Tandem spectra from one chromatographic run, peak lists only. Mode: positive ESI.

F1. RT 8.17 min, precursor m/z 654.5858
M/Z, Abund
177.1138, 46
221.1354, 57
311.2936, 1000
312.2952, 194
313.2979, 75
337.1036, 333
338.1057, 64
637.4896, 267
638.4848, 144
639.4954, 56

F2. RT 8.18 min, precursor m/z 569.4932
M/Z, Abund
97.0662, 132
99.0784, 126
115.0761, 270
117.0887, 190
157.1208, 443
159.1329, 121
174.1402, 138
206.1438, 132
235.1651, 144
255.1526, 126
261.7077, 138
264.1759, 150
273.2042, 265
289.1748, 126
291.2162, 270
291.7268, 126
301.2021, 121
338.0904, 121
378.7981, 126
388.7767, 144
389.7613, 161
415.8015, 138
436.3234, 126
444.8323, 121
521.3044, 121
537.4120, 132
539.4946, 126
559.9445, 138
560.9161, 1000
561.4161, 719
561.9182, 218
563.3936, 759
563.8903, 195
564.3811, 144
566.7586, 287
567.8478, 132

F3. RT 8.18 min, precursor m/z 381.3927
M/Z, Abund
90.9751, 375
105.0685, 359
107.0845, 297
116.0605, 344
117.0650, 312
118.0804, 344
119.0937, 297
129.0664, 359
131.0868, 312
133.1002, 562
145.1030, 1000
147.1154, 562
156.1000, 312
159.1251, 297
161.1312, 516
169.1884, 328
173.1322, 516
187.1512, 328
189.0440, 390
189.1631, 297
195.0669, 390
201.1673, 312
212.1472, 312
217.1983, 359
219.2159, 344
228.1509, 328
235.1407, 328
241.1931, 609
247.2404, 312
255.2087, 469
256.2176, 297
261.2555, 437
283.2388, 344
340.0674, 344
364.2290, 390
379.1658, 406

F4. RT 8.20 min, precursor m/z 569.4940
M/Z, Abund
107.0865, 161
115.0751, 203
141.1190, 161
157.1232, 322
171.1048, 161
175.1327, 196
215.1616, 231
227.1069, 154
233.1752, 203
264.1835, 154
290.7189, 147
293.2056, 189
311.2879, 217
319.7426, 168
322.2143, 161
348.7673, 168
377.7868, 154
378.2872, 168
389.2832, 245
395.2637, 168
424.3339, 161
474.3442, 168
500.3116, 147
544.2806, 147
544.8234, 168
549.4235, 203
560.9178, 1000
561.4214, 601
561.9205, 294
562.9355, 175
563.3888, 511
563.8839, 427
567.4435, 189

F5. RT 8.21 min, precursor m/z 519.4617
M/Z, Abund
115.1132, 229
157.1260, 94
173.1532, 348
175.1338, 109
177.0883, 161
177.1333, 105
186.1248, 105
214.1547, 154
231.1913, 232
233.1721, 139
241.1951, 191
270.2257, 109
290.7257, 109
298.7425, 352
309.2812, 97
359.2524, 94
365.2872, 116
369.3539, 101
424.3093, 94
452.7926, 116
455.3218, 169
481.4001, 124
481.8765, 127
503.3625, 105
510.8904, 1000
511.3912, 540
511.8906, 229
512.3948, 154
512.8894, 154
513.3624, 202
513.8688, 221
514.3773, 97

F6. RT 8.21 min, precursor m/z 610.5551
M/Z, Abund
133.0864, 62
177.1104, 81
311.2941, 1000
312.2970, 122
593.4617, 341
594.4643, 69
595.4623, 77

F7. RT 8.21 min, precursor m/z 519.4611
M/Z, Abund
115.1120, 213
173.1533, 419
214.1562, 158
231.1914, 290
232.1986, 142
233.1760, 226
243.1867, 87
249.2074, 132
251.1811, 87
269.7155, 223
270.2212, 113
272.2006, 142
289.2398, 113
290.2445, 110
298.7372, 171
301.2116, 100
311.2200, 97
327.7567, 132
347.3134, 103
356.7944, 87
365.1361, 145
405.3175, 152
406.3229, 100
480.3778, 100
482.3859, 94
510.8894, 1000
511.3941, 978
511.8949, 232
512.3969, 110
513.3704, 632
513.8715, 410
514.3683, 113
516.3907, 129

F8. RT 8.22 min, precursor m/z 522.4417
M/Z, Abund
115.1120, 208
117.0913, 283
173.1515, 354
174.1538, 265
214.1556, 248
215.1460, 150
231.1948, 398
241.1972, 199
243.1759, 221
269.7181, 349
272.1955, 230
289.2385, 128
298.7366, 173
301.2113, 177
312.2932, 150
327.7535, 195
330.2394, 234
405.3217, 146
414.8167, 128
510.8946, 982
511.3918, 1000
511.8918, 592
512.3930, 159
513.3678, 695
513.8734, 531
514.3733, 336
519.4022, 871
519.9102, 504
520.4041, 177
520.9091, 168

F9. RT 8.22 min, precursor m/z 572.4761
M/Z, Abund
97.0700, 319
217.1014, 242
233.1799, 242
235.1595, 286
261.1074, 220
262.1966, 264
267.2623, 297
279.1512, 231
287.1503, 220
337.1082, 319
338.1157, 264
339.3049, 286
359.1846, 220
360.7500, 220
365.1371, 703
381.2667, 231
398.0235, 242
406.4208, 242
406.8217, 231
501.3839, 242
517.4390, 275
539.5089, 220
552.9140, 242
560.9137, 725
561.4193, 242
561.9229, 231
563.4001, 527
563.8929, 253
567.4494, 264
569.4290, 989
569.5184, 264
569.8721, 242
569.9301, 1000
570.4338, 384

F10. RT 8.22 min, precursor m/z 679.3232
M/Z, Abund
337.1038, 534
338.1046, 156
365.1356, 1000
366.1383, 222
367.1535, 64
677.4527, 49

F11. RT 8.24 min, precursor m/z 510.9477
M/Z, Abund
115.1111, 805
117.0924, 163
173.1529, 1000
174.1593, 321
175.1337, 251
185.1337, 246
210.1796, 158
214.1551, 321
231.1962, 730
232.1931, 167
233.1750, 353
241.1981, 577
243.1763, 209
251.1899, 172
261.2059, 228
269.7179, 568
272.1917, 284
272.6973, 219
289.2384, 535
290.2347, 181
290.7292, 177
291.2187, 181
298.7422, 521
299.2437, 200
301.2187, 311
327.7670, 219
328.2619, 205
347.2821, 298
349.2578, 191
356.7840, 209
371.2392, 223
405.3221, 256
406.3260, 167
480.3792, 158
485.3457, 200
502.8673, 163

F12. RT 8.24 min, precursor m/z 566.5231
M/Z, Abund
109.1019, 41
133.0890, 62
157.1181, 44
177.1227, 41
178.1164, 55
214.1499, 48
221.1363, 41
235.1589, 48
300.2883, 48
311.2922, 1000
312.2995, 265
313.3055, 42
482.3540, 44
549.4362, 154
549.5394, 60
550.4383, 147
551.4432, 65

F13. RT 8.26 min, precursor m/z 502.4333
M/Z, Abund
115.0762, 190
115.1104, 416
117.0899, 461
145.1230, 53
157.1208, 75
166.1304, 49
173.1529, 1000
174.1599, 115
175.1324, 557
176.1386, 79
203.1684, 168
204.1530, 99
231.1958, 257
232.1849, 174
233.1746, 576
234.1789, 133
235.2260, 51
242.1802, 53
262.2141, 49
289.2373, 81
291.2150, 396
293.2310, 81
309.2253, 63
310.2296, 53
311.2929, 107
329.2436, 49
349.2581, 184
350.2638, 145
367.2695, 139
387.2726, 53
407.2995, 170
416.8074, 49
425.3097, 151
465.3464, 69
499.3938, 75
500.3600, 75

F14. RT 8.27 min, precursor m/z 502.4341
M/Z, Abund
115.0734, 62
115.1110, 439
116.1122, 56
117.0908, 507
118.0948, 62
173.1142, 54
173.1531, 1000
174.1547, 93
175.1322, 602
176.1374, 76
203.1582, 51
231.1604, 60
231.1935, 219
232.1973, 68
233.1739, 627
234.1776, 125
291.2158, 395
292.2198, 51
293.2260, 45
309.2234, 67
349.2594, 151
350.2620, 71
407.3012, 194
425.3116, 68
465.3396, 132
483.3510, 47

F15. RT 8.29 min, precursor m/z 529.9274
M/Z, Abund
115.1114, 360
173.1533, 438
175.0753, 195
193.0217, 266
231.1918, 641
232.1983, 258
247.0449, 203
249.0621, 344
251.0656, 180
251.1734, 383
262.0710, 180
280.6879, 219
305.0889, 266
307.0973, 234
309.2077, 180
309.7074, 188
423.1983, 203
445.2429, 188
465.2172, 203
483.2230, 281
486.3968, 188
487.3400, 188
511.4234, 258
521.3566, 1000
521.8632, 914
522.3652, 688
523.8603, 219
524.9048, 344
526.8821, 344
527.3912, 375

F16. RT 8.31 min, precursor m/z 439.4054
M/Z, Abund
91.0553, 651
105.0664, 465
107.0885, 558
119.0876, 628
119.1260, 465
120.0905, 465
121.0621, 465
121.1025, 605
135.0819, 465
145.1029, 489
147.1153, 605
149.0970, 1000
161.0972, 465
163.1477, 558
169.0977, 558
171.1178, 512
173.1261, 465
177.1252, 535
185.1279, 512
195.1284, 605
199.1418, 582
201.1622, 721
207.1839, 651
210.1420, 465
213.0891, 651
235.1648, 605
236.1475, 465
239.1419, 605
245.2122, 512
249.1821, 535
294.2277, 605
383.2956, 605
398.2256, 582
421.3552, 628
422.3552, 512
424.3330, 465

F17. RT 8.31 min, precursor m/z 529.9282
M/Z, Abund
115.1110, 152
117.0921, 200
157.1298, 119
163.0817, 124
173.1497, 362
233.1688, 233
248.0598, 143
251.1632, 124
291.2139, 162
310.2013, 119
347.7208, 133
357.1225, 119
365.1453, 119
367.7658, 129
445.2511, 167
462.2799, 119
495.9139, 114
519.3289, 119
521.3566, 1000
521.8578, 476
522.3603, 167
522.8589, 200
522.8951, 195
524.9006, 286
525.9031, 114
526.8838, 138
528.3702, 129

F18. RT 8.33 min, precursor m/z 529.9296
M/Z, Abund
115.1111, 618
117.0944, 350
173.1517, 423
174.1555, 203
199.1278, 284
227.1250, 293
231.0759, 219
232.1881, 203
233.1811, 268
245.1391, 260
247.0369, 252
249.0410, 398
249.0649, 309
251.1642, 366
252.0589, 317
263.0729, 244
280.1812, 211
338.2179, 252
342.3218, 260
367.1455, 317
442.3361, 228
464.2227, 211
464.2870, 219
518.3935, 228
521.3549, 813
521.8550, 918
522.3614, 1000
522.5210, 276
524.9175, 325
525.4035, 480
526.4139, 203
527.4682, 252
528.4016, 374

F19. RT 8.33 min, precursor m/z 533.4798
M/Z, Abund
135.1143, 227
160.1398, 250
173.1523, 273
193.0780, 239
204.9948, 227
209.0396, 318
221.1214, 250
228.1866, 284
232.1924, 250
247.0498, 398
249.0648, 239
250.2032, 250
269.7316, 307
281.1944, 329
305.0942, 261
371.0981, 216
481.2233, 261
511.3965, 261
521.3536, 296
521.8605, 829
522.3603, 318
524.9105, 250
525.9062, 443
526.9204, 273
529.8773, 284
530.2572, 227
530.3470, 818
530.8610, 716
531.3383, 1000
531.4025, 341
531.4528, 273
531.8469, 409

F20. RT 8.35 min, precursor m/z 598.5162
M/Z, Abund
95.0861, 306
117.0950, 320
119.0913, 347
139.1114, 320
142.1268, 278
157.1211, 570
175.1308, 320
233.1708, 278
235.1652, 333
257.1633, 306
263.1696, 292
264.2706, 278
279.2009, 278
280.1984, 278
280.2284, 292
281.1344, 278
283.1515, 292
328.7493, 292
365.1381, 278
378.2986, 375
413.3518, 292
415.8050, 333
464.8355, 347
524.8641, 347
540.3032, 361
562.3693, 292
585.3708, 306
589.9371, 1000
590.4444, 736
590.9352, 292
591.3571, 347
591.4490, 347
591.9520, 320
592.4164, 306
592.6826, 389
596.4342, 444

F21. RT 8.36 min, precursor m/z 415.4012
M/Z, Abund
105.0655, 553
117.0693, 1000
119.0849, 579
131.0827, 579
132.0947, 500
144.0914, 579
147.0732, 500
159.1225, 579
167.0821, 605
168.0936, 605
169.0981, 447
171.1205, 553
185.1388, 605
194.1210, 631
199.1111, 526
213.1125, 500
216.1446, 579
225.1605, 631
250.7508, 658
251.1823, 553
285.0316, 553
323.2894, 605
357.3444, 579
379.2584, 526
396.4209, 474
397.3433, 500
399.3683, 447
413.3198, 816
413.3688, 579

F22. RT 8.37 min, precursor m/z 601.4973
M/Z, Abund
113.0579, 117
157.1209, 257
233.1792, 167
234.1795, 117
243.1340, 144
246.9465, 104
261.1155, 221
261.7139, 113
262.2063, 113
280.2319, 108
290.7155, 126
319.7565, 117
320.2579, 135
322.2428, 126
328.7422, 108
351.7515, 108
353.2314, 189
365.1358, 599
371.2482, 104
470.3603, 108
589.9412, 306
590.4391, 257
590.9487, 261
592.4150, 167
592.9191, 230
598.4556, 684
598.7925, 104
598.9534, 1000
599.4526, 450
599.9503, 252

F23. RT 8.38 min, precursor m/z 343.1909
M/Z, Abund
105.0343, 399
106.0317, 133
109.0999, 72
111.0104, 65
133.0884, 89
163.0757, 1000
164.0783, 160
204.1164, 89
301.0606, 78
313.2275, 82
325.2085, 68
327.1906, 65
340.3754, 65
341.2708, 58

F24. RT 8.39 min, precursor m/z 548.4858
M/Z, Abund
115.1080, 516
117.0909, 341
119.0872, 253
142.1199, 242
173.1519, 472
177.0117, 264
227.1490, 275
231.0641, 242
233.1725, 297
243.1807, 275
263.1625, 308
298.7263, 264
298.7499, 242
301.2124, 231
308.7397, 231
311.9234, 308
327.7665, 505
337.1067, 505
386.3109, 231
453.2457, 297
500.8413, 242
538.4338, 308
539.9177, 637
540.4140, 1000
540.9197, 912
541.9874, 264
542.3898, 714
542.8884, 626
543.3966, 429
546.3811, 253

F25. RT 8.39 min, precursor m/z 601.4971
M/Z, Abund
100.0882, 109
117.0887, 169
157.1210, 210
173.1499, 101
177.1202, 89
215.1666, 137
251.1888, 113
252.1918, 89
253.2138, 177
259.0929, 97
261.7045, 198
262.2042, 210
264.1805, 97
291.2215, 93
322.7286, 89
359.6636, 89
365.1342, 561
366.1289, 137
367.1413, 141
378.2914, 93
379.3090, 97
427.3497, 137
506.3917, 101
582.3705, 105
589.9391, 234
590.4435, 210
590.9428, 161
592.4153, 177
592.9181, 145
598.4519, 653
598.8376, 109
598.9525, 1000
599.4524, 440
599.9606, 141

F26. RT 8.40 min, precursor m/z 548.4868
M/Z, Abund
115.1117, 82
117.0908, 99
173.1531, 329
214.1567, 86
231.1972, 80
233.1757, 84
241.1983, 82
243.1740, 84
269.7181, 116
270.2241, 89
272.1940, 67
272.6982, 91
289.2357, 70
295.2353, 72
298.7393, 59
327.7604, 99
337.0964, 74
371.2487, 78
405.3276, 80
510.9062, 80
531.3934, 80
533.4620, 59
539.9127, 1000
540.4138, 583
540.9076, 314
541.4201, 112
542.3876, 200
542.8928, 124
543.3927, 105

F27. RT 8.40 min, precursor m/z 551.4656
M/Z, Abund
117.0886, 273
173.1531, 617
175.1330, 134
231.1945, 278
233.1718, 144
241.2046, 129
243.1777, 297
277.2164, 163
289.2444, 196
295.2227, 187
298.7381, 148
309.2293, 124
327.7568, 182
328.7675, 158
331.2017, 177
347.2774, 206
389.2391, 124
414.8126, 134
511.3980, 129
532.9620, 163
539.9159, 880
540.4136, 1000
540.9113, 177
541.3617, 153
542.3864, 555
542.8927, 665
543.3910, 172
545.3723, 187
548.4225, 814
548.9272, 976
549.3680, 153
549.4267, 493
549.5089, 158
549.9258, 201

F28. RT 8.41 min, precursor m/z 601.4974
M/Z, Abund
133.0998, 125
157.1196, 152
206.1351, 130
264.1798, 120
269.2519, 147
291.2187, 239
299.2486, 120
320.2422, 266
337.0952, 169
337.1220, 125
365.1338, 375
366.1393, 158
377.7846, 125
464.8400, 141
485.3408, 125
523.4169, 125
582.3653, 120
589.9404, 332
590.4429, 397
590.9342, 261
591.9813, 125
592.4233, 207
592.9262, 228
598.4537, 723
598.9549, 1000
599.4520, 310

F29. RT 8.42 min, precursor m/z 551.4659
M/Z, Abund
115.0729, 68
115.1125, 189
117.0905, 102
173.1531, 312
174.1550, 90
185.1345, 118
214.1549, 105
231.1954, 152
233.1724, 111
241.1994, 78
243.1763, 139
269.7191, 204
272.1982, 157
277.2177, 84
289.2376, 79
298.7386, 87
299.2472, 78
301.2173, 81
327.7570, 113
330.7375, 82
356.7803, 73
359.2572, 69
405.3174, 81
482.3684, 92
539.9117, 570
540.4136, 679
540.9164, 213
541.4115, 186
542.3895, 457
542.8905, 351
543.3959, 94
548.4259, 856
548.4982, 84
548.9289, 1000
549.4250, 441
549.9333, 71

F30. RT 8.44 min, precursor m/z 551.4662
M/Z, Abund
115.1104, 214
117.0911, 120
173.1528, 318
175.1326, 119
214.1540, 173
231.1945, 236
232.2004, 68
233.1724, 138
234.1784, 65
243.1749, 132
269.7197, 222
270.2215, 95
272.1967, 229
289.2359, 80
298.7403, 154
299.2424, 66
301.2169, 106
301.7161, 76
327.7588, 138
328.2620, 101
347.2773, 94
356.7846, 82
539.9138, 747
540.4140, 771
540.9158, 343
541.4164, 135
542.3903, 676
542.8913, 265
543.3931, 146
548.4265, 1000
548.9269, 995
549.4304, 316
549.9293, 177

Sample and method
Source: Homo sapiens
Acquired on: maXis
Sample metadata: material: skin swab
Title: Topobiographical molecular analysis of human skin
